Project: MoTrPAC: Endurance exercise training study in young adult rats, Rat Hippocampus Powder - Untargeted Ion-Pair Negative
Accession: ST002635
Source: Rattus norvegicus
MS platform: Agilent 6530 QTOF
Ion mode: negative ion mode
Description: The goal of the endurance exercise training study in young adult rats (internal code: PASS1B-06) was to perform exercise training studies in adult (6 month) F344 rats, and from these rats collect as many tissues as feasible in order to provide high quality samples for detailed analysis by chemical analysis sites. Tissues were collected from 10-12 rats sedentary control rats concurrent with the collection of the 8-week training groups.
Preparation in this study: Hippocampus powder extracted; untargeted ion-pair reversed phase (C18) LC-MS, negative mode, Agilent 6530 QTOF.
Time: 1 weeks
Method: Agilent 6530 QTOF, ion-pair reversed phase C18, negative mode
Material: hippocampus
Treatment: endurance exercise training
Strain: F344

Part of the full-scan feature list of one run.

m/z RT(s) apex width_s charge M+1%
802.057 93 1.3e3 15 - -
1093.203 93 1.2e3 13 - -
1191.172 94 4.2e3 14 1 33
790.098 94 2.1e3 17 - -
844.107 94 1.2e3 13 - -
1084.098 94 1.1e3 11 - -
925.107 95 4.0e3 15 1 20
1187.078 95 2.8e3 11 1 32
910.137 95 1.4e3 13 1 41
282.034 95 1.3e3 16 - -
901.027 95 1.2e3 15 - -
1064.028 95 1.2e3 14 - -
986.125 96 3.8e3 14 - -
1066.124 96 3.1e3 14 - -
1127.142 96 2.7e3 14 1 39
883.059 96 2.7e3 16 1 29
1024.077 96 2.4e3 14 1 36
1062.027 96 1.4e3 15 - -
1106.077 96 1.2e3 15 - -
781.988 96 1.0e3 9 - -
985.041 96 1.0e3 13 - -
704.088 97 4.7e3 16 - -
867.088 97 4.3e3 15 - -
1149.125 97 4.3e3 11 1 25
726.070 97 4.0e3 15 - -
1008.107 97 3.8e3 14 - -
239.937 97 2.8e3 14 - -
1165.096 97 2.2e3 14 1 46
982.993 97 1.9e3 58 - -
1193.090 97 1.5e3 11 - -
618.989 97 1.3e3 16 - -
241.959 97 1.2e3 7 - -
585.051 98 3.8e3 17 - -
601.021 98 3.5e3 16 - -
748.052 98 3.3e3 9 - -
742.040 98 3.1e3 15 - -
460.004 98 3.1e3 18 1 21
905.042 98 2.7e3 13 - -
1046.059 98 2.5e3 14 1 39
623.004 98 2.4e3 18 - -
1030.089 98 2.4e3 11 - -
1171.108 98 2.4e3 12 1 43
965.060 98 1.6e3 9 - -
943.074 98 1.2e3 14 - -
942.993 98 1.1e3 14 - -
1042.046 98 1.1e3 13 - -
764.023 99 3.4e3 12 1 18
383.098 99 3.2e3 8 - -
889.070 99 2.3e3 12 1 23
953.103 99 1.5e3 6 - -
770.033 99 1.2e3 9 - -
1105.995 99 1.2e3 13 - -
1084.009 99 1.1e3 13 - -
542.003 99 1.0e3 14 - -
607.033 100 2.5e3 12 - -
786.004 100 2.5e3 7 - -
466.013 100 2.4e3 10 - -
1068.042 100 2.3e3 10 - -
481.988 100 1.5e3 21 - -
1110.087 100 1.4e3 16 - -
1052.071 100 1.3e3 14 - -
911.055 100 1.2e3 14 - -
801.974 100 1.1e3 9 - -
944.993 100 1.0e3 14 - -
927.023 101 1.7e3 10 1 44
644.985 101 1.5e3 8 - -
949.002 101 1.3e3 5 - -
1090.024 101 1.1e3 12 - -
964.975 101 1.1e3 11 - -
649.082 101 1.1e3 20 - -
1149.952 101 1.0e3 5 - -
400.982 101 1.0e3 16 - -
807.988 102 1.0e3 21 - -
319.983 103 1.1e3 10 - -
243.063 104 2.4e3 9 - -
111.020 105 4.2e3 7 - -
111.021 106 3.6e3 10 - -
194.906 106 1.5e3 8 - -
114.934 106 1.0e3 7 - -
401.986 107 1.1e3 21 - -
491.019 107 1.0e3 10 - -
477.065 108 1.7e3 6 - -
659.948 108 1.1e3 12 - -
324.005 108 1.0e3 7 - -
319.077 109 1.9e3 7 - -
476.056 109 1.2e3 4 - -
628.030 109 1.0e3 5 - -
148.044 110 2.6e3 8 - -
230.047 110 2.6e3 9 - -
375.134 110 1.9e3 7 - -
306.033 110 1.5e3 8 - -
388.036 110 1.5e3 8 - -
61.989 110 1.3e3 15 - -
233.022 110 1.2e3 6 - -
574.943 110 1.1e3 10 - -
568.015 110 1.1e3 7 - -
565.989 110 1.1e3 18 - -
563.995 110 1.1e3 8 - -
645.999 110 1.0e3 18 - -
605.980 111 1.0e3 7 - -
143.991 112 1.3e3 11 - -
488.012 112 1.1e3 9 - -
146.966 113 1.4e3 26 - -
570.015 113 1.2e3 11 1 60
478.984 113 1.1e3 11 - -
546.025 113 1.0e3 6 - -
141.017 115 3.2e3 10 - -
556.971 115 2.1e3 21 - -
480.986 115 1.9e3 23 - -
299.007 115 1.5e3 25 - -
374.993 115 1.5e3 14 - -
504.998 115 1.2e3 13 - -
598.959 115 1.1e3 13 - -
732.930 115 1.1e3 11 - -
620.998 115 1.0e3 12 - -
474.968 116 1.9e3 13 - -
381.010 116 1.6e3 15 - -
456.995 116 1.6e3 20 - -
562.986 116 1.2e3 26 - -
580.974 117 1.0e3 8 - -
538.997 118 1.7e3 17 - -
680.967 118 1.4e3 10 - -
545.015 118 1.2e3 24 - -
403.023 119 1.1e3 8 - -
397.007 120 3.8e3 11 - -
375.053 121 1.5e3 8 - -
760.961 121 1.1e3 7 - -
691.937 121 1.0e3 7 - -
375.021 122 1.9e3 12 - -
479.006 122 1.7e3 13 - -
321.019 122 1.6e3 12 - -
621.006 122 1.4e3 7 - -
670.952 122 1.3e3 9 - -
457.028 122 1.1e3 9 - -
369.037 122 1.1e3 8 - -
590.963 122 1.1e3 9 - -
274.949 122 1.0e3 8 - -
234.958 123 4.1e3 12 - -
451.040 123 3.5e3 9 - -
555.010 123 1.5e3 7 - -
416.977 123 1.4e3 6 - -
408.961 123 1.3e3 10 - -
315.002 124 1.9e3 9 - -
250.973 124 1.8e3 10 - -
490.963 124 1.8e3 7 - -
408.990 124 1.4e3 9 - -
656.957 124 1.4e3 17 - -
561.006 124 1.3e3 11 - -
650.982 124 1.2e3 8 - -
578.974 124 1.1e3 11 - -
594.967 124 1.1e3 5 - -
432.966 124 1.1e3 8 - -
485.018 124 1.1e3 6 - -
608.929 124 1.1e3 8 - -
220.009 125 2.3e3 12 - -
494.993 125 1.7e3 5 - -
498.981 125 1.5e3 17 - -
332.975 125 1.5e3 11 - -
472.988 125 1.4e3 10 - -
596.978 125 1.3e3 5 - -
217.034 125 1.1e3 13 - -
636.992 125 1.0e3 8 - -
720.987 125 1.0e3 8 - -
463.013 126 2.7e3 21 - -
414.979 126 2.2e3 12 - -
638.975 126 2.0e3 6 - -
654.973 126 1.3e3 12 - -
580.982 126 1.1e3 10 - -
592.937 126 1.1e3 15 - -
338.085 127 1.8e3 4 - -
420.057 128 1.5e3 12 - -
236.004 130 1.6e3 14 - -
409.129 131 2.3e3 9 - -
383.126 131 1.7e3 5 - -
497.151 131 1.3e3 8 - -
405.105 131 1.2e3 5 - -
629.152 131 1.0e3 10 - -
180.067 132 4.4e3 9 - -
333.143 132 2.7e3 7 - -
536.206 132 1.5e3 6 - -
644.209 132 1.4e3 8 - -
415.148 132 1.4e3 9 - -
683.261 132 1.2e3 6 - -
354.082 132 1.2e3 7 - -
446.066 132 1.1e3 31 - -
509.104 132 1.0e3 7 - -
486.220 133 2.6e3 7 - -
491.133 133 2.5e3 11 - -
562.205 133 2.3e3 6 - -
480.202 133 2.3e3 8 - -
633.278 133 1.6e3 4 - -
611.173 133 1.5e3 8 - -
548.151 133 1.0e3 6 - -
304.103 134 1.9e3 10 - -
568.224 134 1.7e3 9 - -
250.952 134 1.4e3 10 - -
573.132 134 1.3e3 10 - -
620.116 134 1.1e3 13 - -
662.179 134 1.0e3 5 - -
325.042 135 2.1e3 9 - -
458.103 135 1.2e3 10 - -
539.003 135 1.0e3 8 - -
467.047 135 1.0e3 14 - -
673.105 136 1.1e3 8 - -
457.179 136 1.0e3 10 - -
552.057 137 2.0e3 26 - -
152.029 137 1.7e3 13 - -
628.045 137 1.5e3 15 - -
534.086 138 2.6e3 10 - -
452.083 138 2.4e3 27 - -
470.055 138 1.9e3 27 - -
710.047 138 1.2e3 7 - -
424.136 139 2.3e3 6 - -
630.036 139 1.1e3 11 - -
546.041 140 2.1e3 14 - -
605.158 140 1.9e3 21 - -
1051.946 140 1.4e3 48 - -
388.052 140 1.3e3 24 - -
610.077 140 1.1e3 10 - -
646.012 140 1.1e3 7 - -
499.066 140 1.1e3 21 - -
472.051 140 1.1e3 8 - -
625.133 140 1.0e3 11 - -
529.176 141 2.1e3 21 - -
623.132 141 1.9e3 22 - -
617.113 141 1.7e3 22 - -
852.190 141 1.1e3 5 - -
212.090 142 3.1e3 20 - -
612.200 142 2.0e3 11 - -
694.205 142 1.9e3 10 - -
699.115 142 1.4e3 17 - -
517.139 142 1.3e3 20 - -
677.341 142 1.3e3 6 - -
454.215 142 1.2e3 5 - -
570.139 142 1.2e3 8 - -
798.242 142 1.1e3 6 - -
569.092 142 1.0e3 6 - -
441.153 143 4.4e3 12 1 26
289.185 143 4.0e3 8 - -
589.319 143 4.0e3 7 - -
447.172 143 3.8e3 12 - -
643.173 143 3.7e3 10 1 40
523.156 143 3.4e3 19 - -
601.269 143 2.9e3 7 - -
567.189 143 2.9e3 8 - -
541.129 143 2.9e3 15 - -
448.195 143 2.8e3 6 - -
600.249 143 2.6e3 11 - -
442.261 143 2.3e3 8 - -
676.232 143 2.0e3 9 - -
778.275 143 2.0e3 11 - -
595.338 143 2.0e3 6 - -
855.369 143 2.0e3 6 - -
377.123 143 1.9e3 9 - -
683.275 143 1.9e3 8 - -
747.306 143 1.9e3 8 - -
649.191 143 1.8e3 11 - -
722.264 143 1.7e3 5 - -
765.278 143 1.6e3 8 - -
465.144 143 1.6e3 9 - -
566.183 143 1.4e3 9 - -
626.205 143 1.4e3 10 - -
703.101 143 1.3e3 8 - -
781.121 143 1.3e3 12 - -
682.251 143 1.2e3 16 - -
754.348 143 1.2e3 5 - -
618.221 143 1.1e3 7 - -
641.088 143 1.0e3 6 - -
714.245 144 4.6e3 7 1 46
583.300 144 4.2e3 6 - -
702.292 144 3.9e3 7 - -
365.168 144 3.8e3 10 - -
555.235 144 3.6e3 7 - -
530.199 144 3.4e3 7 1 32
543.199 144 3.1e3 9 - -
594.229 144 3.0e3 10 1 32
662.187 144 2.7e3 11 - -
494.108 144 2.6e3 13 - -
665.303 144 2.6e3 7 - -
117.929 144 2.4e3 21 - -
459.126 144 2.4e3 11 - -
565.182 144 2.3e3 8 - -
849.349 144 2.2e3 5 - -
701.093 144 2.2e3 9 - -
718.257 144 2.1e3 9 - -
671.322 144 2.1e3 8 - -
867.322 144 2.0e3 5 - -
647.184 144 2.0e3 8 - -
607.291 144 1.8e3 6 - -
111.021 144 1.7e3 10 - -
588.210 144 1.6e3 7 - -
689.295 144 1.6e3 5 - -
536.219 144 1.6e3 7 - -
325.984 144 1.6e3 7 - -
873.342 144 1.6e3 7 - -
717.249 144 1.6e3 5 - -
708.310 144 1.5e3 6 - -
379.173 144 1.5e3 5 - -
571.198 144 1.5e3 5 - -
736.375 144 1.4e3 5 - -
524.263 144 1.4e3 7 - -
605.288 144 1.4e3 5 - -
611.183 144 1.3e3 9 - -
342.987 144 1.3e3 14 - -
705.131 144 1.3e3 22 - -
484.162 144 1.3e3 10 - -
610.201 144 1.3e3 8 - -
687.161 144 1.3e3 14 - -
371.188 144 1.2e3 10 - -
711.237 144 1.2e3 5 - -
802.266 144 1.2e3 6 - -
724.271 144 1.1e3 7 - -
931.355 144 1.1e3 5 - -
670.214 144 1.1e3 8 - -
986.311 144 1.0e3 5 - -
130.088 145 4.4e3 8 - -
472.125 145 4.2e3 14 - -
130.945 145 3.6e3 27 - -
490.096 145 2.6e3 12 - -
564.178 145 2.4e3 7 - -
720.267 145 2.4e3 7 - -
647.177 145 2.3e3 10 - -
640.166 145 2.1e3 7 - -
815.265 145 1.8e3 8 - -
742.396 145 1.8e3 5 - -
215.065 145 1.8e3 9 - -
569.187 145 1.7e3 9 - -
576.157 145 1.6e3 11 - -
809.248 145 1.4e3 6 - -
776.199 145 1.4e3 6 - -
599.142 145 1.4e3 20 - -
614.198 145 1.4e3 8 - -
713.226 145 1.3e3 8 - -
688.186 145 1.2e3 10 - -
878.249 145 1.2e3 9 - -
606.183 145 1.2e3 15 - -
689.132 145 1.1e3 8 - -
606.269 145 1.1e3 7 - -
402.159 146 4.8e3 10 - -
625.201 146 4.5e3 11 - -
110.025 146 3.2e3 10 - -
572.099 146 2.3e3 17 - -
796.250 146 1.9e3 9 - -
645.171 146 1.8e3 11 1 64
827.217 146 1.8e3 9 - -
412.112 146 1.8e3 8 - -
610.049 146 1.6e3 6 - -
707.112 146 1.6e3 8 - -
500.124 146 1.6e3 14 - -
428.075 146 1.5e3 8 - -
707.201 146 1.5e3 11 - -
831.229 146 1.5e3 8 - -
492.094 146 1.5e3 10 - -
683.115 146 1.4e3 7 - -
115.921 146 1.4e3 17 - -
980.295 146 1.4e3 6 - -
588.111 146 1.3e3 8 - -
651.187 146 1.2e3 8 - -
833.239 146 1.1e3 7 - -
583.152 146 1.1e3 9 - -
829.211 146 1.1e3 9 - -
152.035 146 1.1e3 7 - -
509.113 147 4.7e3 9 - -
631.219 147 3.6e3 10 - -
370.080 147 2.4e3 27 - -
536.060 147 2.2e3 10 - -
288.076 147 2.2e3 18 - -
725.175 147 1.7e3 11 - -
696.127 147 1.6e3 9 - -
656.172 147 1.4e3 8 - -
523.054 147 1.4e3 8 - -
347.047 147 1.4e3 17 - -
784.293 147 1.3e3 8 - -
744.186 147 1.3e3 12 - -
676.138 147 1.2e3 8 - -
114.934 147 1.2e3 13 - -
100.933 147 1.2e3 21 - -
382.981 147 1.1e3 14 - -
461.124 147 1.1e3 10 - -
436.097 147 1.1e3 8 - -
535.109 147 1.1e3 9 - -
554.128 148 4.0e3 12 1 32
325.065 148 3.9e3 13 - -
134.048 148 3.5e3 11 - -
512.079 148 3.0e3 14 1 36
540.042 148 2.7e3 10 1 42
543.050 148 2.5e3 14 1 39
674.142 148 1.8e3 9 - -
200.057 148 1.7e3 11 - -
416.016 148 1.6e3 13 - -
588.061 148 1.6e3 6 - -
528.069 148 1.4e3 22 - -
612.044 148 1.3e3 11 - -
738.178 148 1.2e3 8 - -
473.128 148 1.1e3 11 - -
670.060 148 1.1e3 6 - -
576.109 149 3.0e3 17 1 37
534.077 149 2.4e3 15 - -
378.116 149 1.7e3 6 - -
594.081 149 1.2e3 7 - -
